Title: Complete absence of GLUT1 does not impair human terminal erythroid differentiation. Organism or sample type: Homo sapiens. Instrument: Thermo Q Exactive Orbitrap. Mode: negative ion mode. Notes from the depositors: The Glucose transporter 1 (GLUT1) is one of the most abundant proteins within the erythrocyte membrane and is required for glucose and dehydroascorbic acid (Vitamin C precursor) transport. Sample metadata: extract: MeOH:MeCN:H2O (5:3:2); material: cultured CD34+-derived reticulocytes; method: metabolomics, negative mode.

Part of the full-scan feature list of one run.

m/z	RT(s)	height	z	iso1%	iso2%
167.0366	42	6.7e3	-	-	-
548.9200	42	6.7e3	-	-	-
444.9513	42	6.5e3	-	-	-
544.8891	42	6.1e3	-	-	-
694.8397	42	5.7e3	-	-	-
680.8240	42	5.4e3	-	-	-
558.8651	42	5.2e3	-	-	-
514.8596	43	1.5e4	-	-	-
332.9583	43	1.3e4	-	-	-
414.9609	43	8.1e3	-	-	-
364.9083	43	7.5e3	-	-	-
564.8935	43	6.4e3	-	-	-
446.9102	43	6.2e3	-	-	-
282.9062	43	6.0e3	-	-	-
296.9217	43	6.0e3	-	-	-
294.9237	44	4.3e4	-	-	-
348.8957	44	4.0e4	-	-	-
400.9090	44	2.1e4	-	-	-
338.8665	44	1.2e4	-	-	-
446.8725	44	1.2e4	-	-	-
348.9329	44	1.2e4	-	-	-
364.8695	44	1.0e4	-	-	-
496.9068	44	6.7e3	-	-	-
580.8676	44	6.3e3	-	-	-
296.8823	44	5.9e3	-	-	-
530.8339	44	5.2e3	-	-	-
280.9081	44	4.1e4	-	-	-
378.8851	44	1.5e4	-	-	-
500.8441	44	1.1e4	-	-	-
266.9326	44	9.3e3	-	-	-
550.8783	44	8.4e3	-	-	-
182.9667	44	7.1e3	-	-	-
568.8311	44	6.9e3	-	-	-
466.9173	44	6.8e3	-	-	-
370.9560	44	6.8e3	-	-	-
598.8211	44	6.5e3	-	-	-
350.8917	44	6.2e3	-	-	-
390.8805	44	6.1e3	-	-	-
234.9807	45	3.3e4	-	-	-
166.9926	45	2.5e4	-	-	-
250.9549	45	2.0e4	-	-	-
416.8831	45	1.9e4	-	-	-
484.8697	45	1.1e4	-	-	-
114.9788	45	1.0e4	-	-	-
181.9754	45	9.6e3	-	-	-
416.9199	45	8.1e3	-	-	-
482.8912	45	7.2e3	-	-	-
68.9942	45	6.0e3	-	-	-
666.8087	45	5.4e3	-	-	-
690.7706	45	5.3e3	-	-	-
406.8543	45	5.2e3	-	-	-
618.8655	45	5.2e3	-	-	-
317.9511	45	4.6e3	-	-	-
678.7835	45	4.6e3	-	-	-
272.8768	45	4.4e3	-	-	-
756.7993	45	3.8e3	-	-	-
302.9685	45	2.3e4	-	-	-
318.9425	45	2.3e4	-	-	-
402.9038	45	1.2e4	-	-	-
620.8240	45	1.1e4	-	-	-
520.8890	45	8.6e3	-	-	-
432.8570	45	8.5e3	-	-	-
398.9302	45	8.1e3	-	-	-
418.8783	45	7.0e3	-	-	-
568.8105	45	6.7e3	-	-	-
484.9064	45	6.0e3	-	-	-
454.9174	45	6.0e3	-	-	-
340.8638	45	5.7e3	-	-	-
674.7965	45	5.7e3	-	-	-
552.8578	45	5.6e3	-	-	-
440.9014	45	5.4e3	-	-	-
526.8343	45	5.3e3	-	-	-
672.8381	45	5.1e3	-	-	-
186.9381	45	4.8e3	-	-	-
582.8261	45	4.7e3	-	-	-
292.9397	45	4.4e3	-	-	-
199.0693	45	4.1e3	-	-	-
490.8541	45	3.7e3	-	-	-
304.9269	46	2.9e4	-	-	-
288.9529	46	2.9e4	-	-	-
538.8212	46	1.8e4	-	-	-
384.9145	46	1.5e4	-	-	-
522.8471	46	1.5e4	-	-	-
334.9166	46	1.4e4	-	-	-
368.9403	46	1.3e4	-	-	-
552.8367	46	1.3e4	-	-	-
372.9142	46	1.3e4	-	-	-
468.8757	46	1.2e4	-	-	-
400.8883	46	1.2e4	-	-	-
536.8627	46	1.2e4	-	-	-
590.8346	46	1.1e4	-	-	-
388.8883	46	1.1e4	-	-	-
604.8501	46	1.1e4	-	-	-
606.8090	46	9.9e3	-	-	-
210.9361	46	9.5e3	-	-	-
486.8655	46	9.1e3	-	-	-
386.9299	46	9.1e3	-	-	-
212.9203	46	8.8e3	-	-	-
554.7946	46	8.8e3	-	-	-
688.8118	46	8.3e3	-	-	-
456.8755	46	7.6e3	-	-	-
622.7819	46	7.4e3	-	-	-
636.7976	46	6.9e3	-	-	-
566.8523	46	6.9e3	-	-	-
356.9404	46	6.8e3	-	-	-
704.7853	46	6.4e3	-	-	-
78.9173	46	5.8e3	-	-	-
608.8053	46	5.6e3	-	-	-
634.8394	46	5.6e3	-	-	-
580.8072	46	5.3e3	-	-	-
596.7806	46	5.1e3	-	-	-
472.8493	46	5.0e3	-	-	-
498.8649	46	5.0e3	-	-	-
692.7671	46	4.6e3	-	-	-
588.8762	46	4.3e3	-	-	-
638.7569	46	4.2e3	-	-	-
496.8453	46	4.2e3	-	-	-
542.8085	46	4.0e3	-	-	-
436.9275	46	4.0e3	-	-	-
362.8860	46	3.9e3	-	-	-
598.7764	46	3.7e3	-	-	-
220.9650	47	4.6e4	-	-	-
236.9391	47	3.0e4	-	-	-
370.8986	47	2.2e4	-	-	-
320.9008	47	2.1e4	-	-	-
354.9248	47	1.9e4	-	-	-
454.8601	47	1.8e4	-	-	-
270.9003	47	1.0e4	-	-	-
452.9017	47	9.4e3	-	-	-
294.8978	47	8.6e3	-	-	-
506.8729	47	8.3e3	-	-	-
278.9237	47	8.3e3	-	-	-
470.8910	47	7.9e3	-	-	-
404.8621	47	6.6e3	-	-	-
444.8310	47	6.5e3	-	-	-
460.8052	47	6.2e3	-	-	-
528.7925	47	5.9e3	-	-	-
414.9037	47	5.7e3	-	-	-
310.8719	47	5.5e3	-	-	-
562.8400	47	5.2e3	-	-	-
422.9123	47	5.2e3	-	-	-
344.8958	47	5.2e3	-	-	-
508.8682	47	5.2e3	-	-	-
592.8302	47	5.2e3	-	-	-
610.7957	47	5.0e3	-	-	-
460.8635	47	4.5e3	-	-	-
224.9518	47	3.9e3	-	-	-
438.8858	47	1.1e4	-	-	-
336.8747	47	7.8e3	-	-	-
512.8188	47	7.4e3	-	-	-
276.9082	47	6.4e3	-	-	-
428.8574	47	5.2e3	-	-	-
338.8877	47	4.7e3	-	-	-
594.7884	47	4.4e3	-	-	-
374.8853	47	4.2e3	-	-	-
212.9332	47	4.1e3	-	-	-
376.9019	47	3.7e3	-	-	-
378.8597	47	3.2e3	-	-	-
152.9769	48	3.2e4	-	-	-
316.9269	48	1.7e4	-	-	-
470.8337	48	1.5e4	-	-	-
138.0547	48	1.1e4	-	-	-
484.8498	48	9.7e3	-	-	-
360.8694	48	7.9e3	-	-	-
486.8071	48	6.3e3	-	-	-
494.8524	48	6.1e3	-	-	-
343.0347	48	5.6e3	-	-	-
662.7761	48	4.4e3	-	-	-
560.8239	48	3.6e3	-	-	-
446.8275	48	3.3e3	-	-	-
324.9140	48	2.6e3	-	-	-
386.8727	48	1.9e4	-	-	-
129.9744	48	1.4e4	-	-	-
252.9132	48	1.3e4	-	-	-
226.9102	48	7.9e3	-	-	-
180.0656	48	6.7e3	-	-	-
416.8623	48	6.5e3	-	-	-
510.8259	48	5.4e3	-	-	-
390.8597	48	3.4e3	-	-	-
334.8592	49	1.1e4	-	-	-
300.9528	49	1.1e4	-	-	-
292.8822	49	9.9e3	-	-	-
442.8390	49	5.5e3	-	-	-
214.0480	49	4.5e3	-	-	-
492.8367	49	3.1e3	-	-	-
218.9493	49	4.7e4	-	-	-
130.0860	49	4.2e4	1	8	-
302.9113	49	3.5e4	-	-	-
286.9376	49	2.3e4	-	-	-
232.9651	49	1.4e4	-	-	-
198.0739	49	1.3e4	-	-	-
208.9205	49	1.2e4	-	-	-
327.0608	49	7.4e3	-	-	-
376.8432	49	6.1e3	-	-	-
524.8427	49	5.7e3	-	-	-
440.8808	49	5.6e3	-	-	-
226.8918	49	5.3e3	-	-	-
166.9741	49	4.7e3	-	-	-
266.9290	49	4.3e3	-	-	-
294.8791	49	4.2e3	-	-	-
